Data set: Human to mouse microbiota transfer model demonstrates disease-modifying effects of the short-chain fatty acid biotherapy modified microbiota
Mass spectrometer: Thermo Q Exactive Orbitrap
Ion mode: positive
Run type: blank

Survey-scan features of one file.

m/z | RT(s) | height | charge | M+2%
98.071 | 134 | 9.9e5 | - | -
101.071 | 134 | 6.9e5 | - | -
140.082 | 134 | 5.2e5 | - | -
150.113 | 149 | 6.0e5 | - | -
103.087 | 160 | 6.0e5 | - | -
680.477 | 191 | 2.9e6 | 1 | 13
536.167 | 192 | 5.7e6 | 1 | 37
708.512 | 192 | 3.4e6 | 1 | 15
610.185 | 192 | 2.0e6 | 1 | 44
663.454 | 192 | 1.6e6 | 1 | 15
684.203 | 192 | 1.1e6 | 1 | 48
364.343 | 207 | 4.8e5 | 1 | -
304.249 | 209 | 2.5e7 | - | -
287.222 | 209 | 7.9e6 | 1 | -
332.280 | 209 | 7.4e6 | - | -
111.117 | 209 | 2.5e6 | - | -
199.170 | 212 | 9.0e6 | - | -
305.252 | 212 | 4.2e6 | - | -
205.087 | 214 | 5.7e5 | 1 | -
309.204 | 214 | 4.3e5 | - | -
320.316 | 215 | 9.7e5 | 1 | -
303.290 | 215 | 1.6e6 | 1 | -
333.283 | 215 | 1.5e6 | - | -
306.255 | 215 | 5.9e5 | - | -
279.159 | 216 | 4.6e6 | 1 | -
259.191 | 217 | 3.0e6 | 1 | -
324.217 | 217 | 1.8e6 | - | -
213.149 | 217 | 1.8e6 | 1 | -
291.253 | 217 | 4.5e5 | - | -
200.173 | 218 | 1.3e6 | - | -
150.027 | 218 | 6.1e5 | - | -
306.301 | 219 | 6.1e5 | - | -
205.144 | 219 | 4.8e5 | - | -
204.139 | 219 | 4.5e5 | - | -
190.050 | 219 | 4.4e5 | - | -
292.285 | 220 | 5.9e5 | 1 | -
223.097 | 221 | 4.8e6 | - | -
264.254 | 221 | 1.6e6 | 1 | -
236.113 | 222 | 3.5e7 | 1 | 2
159.066 | 222 | 1.0e7 | 1 | 1
177.055 | 222 | 5.1e6 | 1 | -
308.280 | 222 | 9.7e5 | 1 | -
289.274 | 222 | 5.1e5 | - | -
244.227 | 222 | 4.8e5 | - | -
253.180 | 222 | 4.8e5 | - | -
161.097 | 222 | 4.4e5 | - | -
264.145 | 223 | 3.5e6 | 1 | 4
247.227 | 223 | 1.9e6 | 1 | -
149.024 | 224 | 6.9e6 | - | -
272.259 | 224 | 7.6e5 | - | -
268.155 | 225 | 9.3e5 | 1 | -
224.101 | 225 | 6.9e5 | - | -
227.165 | 225 | 6.6e5 | - | -
241.069 | 225 | 5.0e5 | - | -
219.175 | 225 | 4.9e5 | - | -
209.190 | 227 | 1.1e6 | 1 | -
331.254 | 227 | 6.6e5 | - | -
191.180 | 227 | 8.2e5 | - | -
277.230 | 227 | 5.2e5 | - | -
249.206 | 227 | 5.1e5 | - | -
183.079 | 228 | 7.3e5 | - | -
158.154 | 231 | 1.3e7 | 1 | -
151.112 | 231 | 7.0e5 | - | -
169.123 | 231 | 5.0e5 | - | -
268.212 | 232 | 1.1e6 | - | -
153.128 | 233 | 5.4e5 | - | -
133.101 | 233 | 4.5e5 | - | -
191.165 | 234 | 5.1e5 | - | -
228.196 | 235 | 5.0e6 | 1 | -
276.728 | 235 | 1.5e6 | - | -
207.139 | 235 | 6.6e5 | - | -
145.123 | 236 | 1.4e6 | - | -
273.253 | 236 | 8.8e5 | 1 | -
207.160 | 237 | 8.7e7 | 1 | 1
224.186 | 237 | 4.1e7 | 1 | 1
151.097 | 237 | 5.6e6 | 1 | -
252.217 | 237 | 3.6e6 | 1 | -
133.086 | 237 | 2.2e6 | 1 | -
218.111 | 237 | 8.1e5 | - | -
89.060 | 238 | 1.1e6 | - | -
304.285 | 238 | 5.5e5 | - | -
234.134 | 238 | 3.4e6 | 1 | -
262.165 | 238 | 7.9e5 | - | -
288.290 | 239 | 2.4e6 | 1 | -
251.186 | 239 | 1.6e6 | - | -
229.142 | 239 | 4.9e5 | - | -
211.170 | 240 | 5.0e5 | - | -
142.123 | 240 | 4.6e5 | - | -
217.107 | 241 | 6.9e6 | - | -
214.181 | 241 | 8.9e5 | - | -
163.133 | 243 | 1.1e7 | 1 | -
180.160 | 243 | 2.4e6 | 1 | -
107.070 | 243 | 9.3e5 | - | -
338.342 | 246 | 5.5e5 | - | -
351.251 | 247 | 5.0e5 | - | -
200.165 | 248 | 9.3e5 | - | -
681.520 | 249 | 5.1e5 | - | -
244.191 | 251 | 7.3e6 | 1 | -
226.181 | 251 | 3.8e6 | - | -
289.249 | 251 | 2.6e6 | 1 | -
270.218 | 253 | 6.6e5 | - | -
171.150 | 255 | 1.0e6 | - | -
216.196 | 255 | 5.1e5 | - | -
149.118 | 258 | 2.1e6 | 1 | -
172.134 | 258 | 7.8e5 | - | -
119.086 | 258 | 4.4e5 | - | -
166.144 | 258 | 4.3e5 | - | -
179.107 | 260 | 8.2e5 | - | -
680.520 | 261 | 2.2e6 | - | -
341.764 | 262 | 6.2e5 | - | -
681.525 | 263 | 6.3e5 | - | -
230.176 | 264 | 1.2e6 | 1 | -
200.201 | 265 | 8.0e5 | - | -
259.221 | 266 | 1.1e6 | - | -
212.165 | 266 | 8.0e5 | - | -
275.234 | 266 | 4.6e5 | - | -
193.144 | 268 | 7.9e5 | - | -
172.170 | 270 | 1.2e6 | - | -
135.102 | 271 | 1.8e6 | 1 | -
344.228 | 271 | 8.5e5 | 1 | -
227.678 | 271 | 4.7e5 | - | -
159.113 | 272 | 6.9e5 | - | -
155.107 | 272 | 4.4e5 | - | -
455.351 | 274 | 1.4e6 | 1 | -
471.374 | 274 | 1.2e6 | 1 | -
186.149 | 274 | 4.7e5 | - | -
283.176 | 275 | 1.3e6 | 1 | -
146.118 | 276 | 4.7e5 | - | -
167.107 | 277 | 1.4e6 | 1 | -
284.197 | 277 | 1.3e6 | 1 | -
413.289 | 277 | 9.6e5 | 2 | -
185.118 | 277 | 8.7e5 | - | -
599.402 | 278 | 7.1e6 | 1 | 8
239.150 | 278 | 5.8e6 | 1 | -
300.203 | 278 | 5.4e6 | 2 | -
244.202 | 278 | 5.0e6 | - | -
256.176 | 278 | 3.4e6 | 1 | -
239.139 | 278 | 2.2e6 | 1 | -
216.160 | 278 | 1.2e6 | - | -
198.149 | 278 | 1.1e6 | - | -
616.428 | 278 | 4.9e5 | 1 | -
261.218 | 278 | 4.7e5 | - | -
372.250 | 279 | 1.9e6 | - | -
252.145 | 279 | 1.0e6 | - | -
235.118 | 279 | 8.7e5 | - | -
280.176 | 279 | 7.0e5 | - | -
173.081 | 279 | 6.3e5 | - | -
272.234 | 279 | 4.3e5 | - | -
228.124 | 280 | 5.3e5 | - | -
212.149 | 280 | 5.1e5 | - | -
130.087 | 280 | 4.9e5 | - | -
227.176 | 281 | 2.5e7 | 1 | -
186.124 | 285 | 4.2e5 | - | -
259.221 | 293 | 7.3e5 | - | -
198.149 | 294 | 8.2e5 | - | -
216.160 | 294 | 7.4e5 | - | -
344.228 | 294 | 6.9e5 | - | -
373.234 | 295 | 4.8e7 | 1 | 3
244.202 | 295 | 3.9e6 | - | -
300.202 | 295 | 3.1e6 | 1 | -
418.292 | 295 | 2.6e6 | 1 | -
395.216 | 295 | 8.1e5 | - | -
183.102 | 295 | 5.3e5 | - | -
355.223 | 296 | 1.3e6 | 1 | -
283.176 | 296 | 1.1e6 | - | -
170.118 | 296 | 8.3e5 | - | -
139.018 | 296 | 8.2e5 | - | -
145.076 | 296 | 7.7e5 | - | -
188.129 | 296 | 6.7e5 | - | -
462.350 | 297 | 7.8e5 | 2 | -
214.130 | 298 | 7.5e5 | - | -
194.118 | 298 | 6.3e5 | - | -
214.091 | 298 | 1.1e6 | 1 | -
202.922 | 298 | 6.1e5 | - | -
255.134 | 298 | 5.4e5 | - | -
349.265 | 299 | 2.3e6 | 2 | -
234.078 | 299 | 1.2e6 | - | -
159.113 | 299 | 4.7e5 | - | -
162.929 | 299 | 4.3e5 | - | -
212.096 | 300 | 2.4e7 | - | -
256.176 | 300 | 1.9e6 | 1 | -
229.183 | 300 | 1.4e6 | - | -
97.991 | 300 | 7.4e5 | - | -
123.041 | 300 | 5.0e5 | - | -
128.071 | 300 | 4.4e5 | - | -
190.108 | 301 | 5.0e5 | - | -
141.114 | 306 | 2.9e6 | - | -
195.123 | 311 | 3.9e6 | 1 | -
212.150 | 311 | 5.6e5 | - | -
138.092 | 331 | 4.2e6 | - | -
121.065 | 332 | 9.7e6 | 1 | -
213.099 | 334 | 1.9e6 | - | -
615.404 | 334 | 7.4e5 | 1 | 13
268.894 | 334 | 5.0e5 | - | -
146.082 | 334 | 4.6e5 | - | -
214.119 | 335 | 1.1e6 | 1 | -
171.113 | 336 | 3.0e6 | - | -
112.087 | 336 | 1.1e6 | - | -
204.098 | 336 | 9.7e5 | 1 | 6
104.071 | 336 | 8.0e5 | - | -
152.129 | 336 | 5.7e5 | - | -
224.129 | 336 | 4.9e5 | - | -
194.085 | 336 | 4.6e5 | 1 | -
114.092 | 337 | 1.3e7 | 1 | -
168.124 | 343 | 6.7e5 | - | -
274.911 | 366 | 6.9e5 | - | -
195.123 | 367 | 2.7e6 | 1 | -
318.901 | 367 | 4.5e5 | - | -
340.882 | 376 | 4.9e5 | - | -
195.123 | 397 | 8.2e5 | 1 | -
400.245 | 448 | 7.0e5 | - | -
276.196 | 450 | 2.7e6 | 1 | -
383.218 | 450 | 5.6e5 | - | -
428.277 | 450 | 5.3e5 | - | -
313.176 | 451 | 4.6e5 | - | -
103.087 | 452 | 1.8e6 | - | -
119.082 | 452 | 1.4e6 | - | -
85.076 | 452 | 8.7e5 | - | -
101.071 | 452 | 8.1e5 | - | -
339.265 | 452 | 7.4e5 | - | -
239.128 | 452 | 7.2e5 | - | -
88.076 | 452 | 5.6e5 | - | -
110.072 | 452 | 5.3e5 | - | -
122.072 | 453 | 6.1e5 | - | -
163.076 | 453 | 6.1e5 | - | -
146.981 | 454 | 2.4e6 | - | -
195.123 | 454 | 1.4e6 | - | -
129.102 | 454 | 4.5e5 | - | -
102.092 | 455 | 7.9e5 | - | -
256.166 | 455 | 6.4e5 | - | -
701.494 | 457 | 1.5e7 | 1 | 13
144.983 | 457 | 6.5e6 | - | -
168.124 | 457 | 1.3e6 | - | -
113.335 | 457 | 1.3e6 | - | -
475.873 | 457 | 1.1e6 | - | -
362.790 | 457 | 8.1e5 | - | -
404.233 | 457 | 7.7e5 | - | -
277.731 | 457 | 4.4e5 | - | -
246.134 | 457 | 4.3e5 | - | -
453.344 | 458 | 3.5e8 | 1 | 4
227.176 | 458 | 2.1e8 | 1 | 1
679.512 | 458 | 1.5e8 | 1 | 10
470.371 | 458 | 6.6e7 | 1 | 5
387.249 | 458 | 2.0e7 | 1 | 5
696.539 | 458 | 1.9e7 | 1 | 10
351.251 | 458 | 1.4e7 | 2 | -
498.403 | 458 | 1.2e7 | 1 | -
239.140 | 458 | 9.4e6 | 1 | -
475.326 | 458 | 7.6e6 | 1 | -
272.234 | 458 | 5.9e6 | 1 | -
724.571 | 458 | 5.2e6 | 1 | 14
151.097 | 458 | 3.1e6 | - | -
284.198 | 458 | 2.8e6 | - | -
613.417 | 458 | 2.1e6 | - | -
348.257 | 458 | 1.7e6 | - | -
100.076 | 458 | 7.1e5 | - | -
100.109 | 458 | 6.8e5 | - | -
92.043 | 458 | 5.0e5 | - | -
155.082 | 458 | 4.6e5 | - | -
340.260 | 459 | 4.5e8 | 2 | -
453.846 | 459 | 9.2e6 | 1 | -
227.678 | 459 | 3.0e6 | - | -
244.191 | 459 | 1.6e6 | - | -
432.308 | 459 | 1.4e6 | - | -
155.118 | 459 | 1.2e6 | - | -
100.112 | 459 | 1.2e6 | - | -
343.295 | 459 | 9.8e5 | - | -
216.160 | 459 | 9.5e5 | - | -
464.335 | 459 | 9.4e5 | - | -
261.121 | 459 | 8.3e5 | - | -
97.684 | 459 | 7.7e5 | - | -
85.189 | 459 | 6.6e5 | - | -
173.129 | 459 | 6.6e5 | - | -
187.108 | 459 | 6.5e5 | - | -
213.178 | 459 | 5.5e5 | - | -
131.118 | 459 | 4.3e5 | - | -
124.097 | 460 | 9.6e6 | - | -
107.070 | 460 | 7.7e6 | - | -
276.728 | 460 | 5.4e6 | 2 | -
599.403 | 460 | 3.9e6 | 1 | -
413.289 | 460 | 2.7e6 | 2 | -
217.108 | 460 | 2.6e6 | - | -
170.118 | 460 | 2.6e6 | - | -
252.145 | 460 | 2.3e6 | - | -
235.118 | 460 | 1.8e6 | - | -
209.165 | 460 | 1.7e6 | - | -
228.124 | 460 | 1.6e6 | - | -
85.064 | 460 | 1.6e6 | - | -
280.176 | 460 | 1.4e6 | - | -
89.060 | 460 | 1.4e6 | - | -
244.202 | 460 | 1.1e6 | - | -
129.052 | 460 | 1.0e6 | - | -
371.266 | 460 | 9.3e5 | - | -
127.087 | 460 | 8.2e5 | - | -
226.181 | 460 | 7.8e5 | - | -
230.175 | 460 | 7.2e5 | - | -
89.071 | 460 | 7.0e5 | - | -
156.102 | 460 | 6.8e5 | - | -
173.080 | 460 | 6.7e5 | - | -
187.145 | 460 | 6.5e5 | - | -
198.149 | 460 | 6.4e5 | - | -
114.066 | 460 | 6.3e5 | - | -
206.139 | 460 | 5.6e5 | - | -
142.123 | 460 | 4.9e5 | - | -
452.359 | 460 | 4.5e5 | - | -
195.066 | 460 | 4.4e5 | - | -
123.056 | 461 | 1.0e7 | - | -
331.255 | 461 | 2.3e6 | 2 | -
188.129 | 461 | 2.0e6 | - | -
148.097 | 461 | 1.5e6 | - | -
300.205 | 461 | 1.2e6 | - | -
130.087 | 461 | 1.2e6 | - | -
202.181 | 461 | 1.1e6 | - | -
204.123 | 461 | 9.2e5 | - | -
244.264 | 461 | 8.5e5 | - | -
135.102 | 461 | 7.1e5 | - | -
302.566 | 461 | 7.0e5 | - | -
113.071 | 461 | 6.6e5 | - | -
144.066 | 461 | 6.5e5 | - | -
356.256 | 461 | 5.9e5 | - | -
128.071 | 461 | 5.7e5 | - | -
126.055 | 461 | 4.8e5 | - | -
223.115 | 461 | 4.7e5 | - | -
139.051 | 469 | 7.2e5 | - | -
124.040 | 474 | 8.2e5 | - | -
134.081 | 477 | 4.2e6 | 1 | -
106.086 | 479 | 5.8e5 | - | -
116.071 | 480 | 8.6e5 | 1 | -
257.152 | 486 | 5.2e5 | - | -
250.052 | 488 | 8.4e5 | 1 | -
615.404 | 489 | 2.1e7 | 1 | -
637.387 | 489 | 2.4e6 | 1 | 12
617.407 | 492 | 2.5e6 | 1 | -
281.190 | 494 | 4.3e5 | - | -
214.119 | 499 | 8.1e5 | - | -
373.234 | 500 | 2.4e6 | 1 | 4
98.071 | 500 | 2.1e6 | - | -
151.098 | 500 | 5.9e5 | - | -
156.991 | 500 | 5.4e5 | - | -
128.082 | 500 | 5.4e5 | - | -
113.071 | 500 | 4.9e5 | - | -
141.114 | 503 | 2.7e6 | - | -
118.087 | 503 | 1.7e6 | - | -
126.066 | 503 | 5.2e5 | - | -
156.991 | 504 | 8.8e5 | - | -
154.098 | 504 | 4.6e5 | - | -
140.038 | 530 | 4.4e5 | - | -
244.098 | 531 | 3.0e6 | 1 | 5
267.174 | 531 | 3.0e6 | 1 | 5
222.116 | 532 | 4.8e7 | 1 | 4
260.072 | 532 | 5.5e5 | - | -
266.080 | 533 | 6.7e5 | 1 | -
131.163 | 540 | 1.1e6 | - | -
130.159 | 544 | 1.3e7 | - | -
150.113 | 551 | 3.2e6 | - | -
373.234 | 554 | 1.4e7 | 1 | -
241.166 | 555 | 4.5e5 | - | -
146.064 | 558 | 5.7e5 | - | -
228.135 | 559 | 5.8e5 | - | -
375.240 | 560 | 4.6e5 | 1 | -
250.119 | 577 | 5.1e5 | - | -
349.265 | 580 | 1.0e6 | 2 | -
193.109 | 580 | 4.4e5 | - | -
141.114 | 587 | 3.0e6 | - | -
171.113 | 588 | 3.1e6 | 1 | -
493.282 | 588 | 5.8e5 | - | -
190.108 | 591 | 6.3e5 | - | -
176.114 | 594 | 2.2e7 | - | -
129.105 | 595 | 5.1e6 | - | -
175.111 | 596 | 8.2e5 | - | -
156.991 | 597 | 4.6e5 | - | -
200.115 | 601 | 7.2e5 | - | -
92.110 | 615 | 4.3e5 | - | -
136.064 | 617 | 1.3e6 | - | -
92.110 | 620 | 9.0e5 | - | -
194.085 | 620 | 5.8e5 | - | -
92.110 | 630 | 2.3e6 | - | -
139.119 | 633 | 3.4e7 | - | -
138.116 | 633 | 1.0e6 | - | -
304.177 | 638 | 9.8e5 | 1 | -
193.142 | 640 | 1.9e6 | - | -
167.155 | 641 | 1.5e6 | - | -
204.099 | 644 | 1.8e6 | - | -
192.139 | 647 | 1.5e7 | - | -
92.110 | 662 | 1.5e6 | - | -
139.051 | 662 | 1.0e6 | - | -
138.116 | 662 | 4.7e5 | - | -
181.113 | 667 | 4.7e5 | - | -
180.116 | 668 | 4.2e6 | - | -
104.071 | 670 | 1.6e6 | - | -
175.119 | 670 | 4.3e5 | - | -
141.037 | 675 | 5.2e5 | - | -
119.055 | 677 | 5.7e6 | - | -
156.072 | 681 | 4.7e6 | - | -
138.049 | 683 | 9.3e5 | - | -
132.103 | 687 | 8.8e5 | - | -
138.055 | 688 | 4.6e5 | - | -
104.071 | 689 | 1.6e6 | 1 | -
224.129 | 693 | 2.7e6 | 1 | -
168.070 | 693 | 8.1e5 | - | -
